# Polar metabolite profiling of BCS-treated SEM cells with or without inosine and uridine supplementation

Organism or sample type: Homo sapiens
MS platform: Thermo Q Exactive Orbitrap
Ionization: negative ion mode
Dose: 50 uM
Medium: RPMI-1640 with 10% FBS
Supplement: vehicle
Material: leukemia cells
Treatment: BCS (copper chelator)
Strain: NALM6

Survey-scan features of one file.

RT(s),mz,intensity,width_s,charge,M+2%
5,388.969,2.4e4,19,-,-
6,132.931,2.7e4,25,-,-
7,99.045,2.7e4,12,-,-
9,196.904,3.0e4,18,-,-
9,348.870,2.8e4,9,-,-
9,295.207,2.1e4,11,-,-
10,149.098,2.1e4,12,-,-
11,132.869,5.5e5,30,-,-
11,163.114,3.7e5,20,1,-
11,346.872,3.9e4,13,-,-
11,383.968,2.7e4,10,-,-
11,79.957,2.4e4,15,-,-
12,396.970,6.6e4,6,-,-
12,269.101,4.0e4,17,-,-
12,249.977,3.8e4,14,-,-
12,186.005,2.7e4,11,-,-
12,179.047,2.6e4,11,-,-
12,179.011,2.2e4,14,-,-
13,108.005,2.6e4,13,-,-
13,143.917,2.2e4,6,-,-
15,145.042,2.3e4,12,-,-
15,238.128,2.0e4,11,-,-
16,125.901,4.1e4,10,-,-
16,420.855,2.7e4,10,-,-
16,309.101,2.4e4,12,-,-
17,292.192,2.6e4,13,-,-
17,197.098,2.2e4,13,-,-
18,206.047,2.8e4,8,-,-
18,360.888,2.4e4,32,-,-
18,227.129,2.1e4,7,-,-
21,149.037,2.8e4,11,-,-
21,143.036,2.4e4,21,-,-
21,201.078,2.4e4,51,-,-
21,438.966,2.1e4,26,-,-
22,89.024,4.7e5,23,-,-
22,167.019,4.4e4,5,-,-
22,125.902,4.1e4,13,-,-
22,139.011,3.1e4,13,-,-
22,137.045,3.0e4,13,-,-
22,293.140,2.5e4,19,-,-
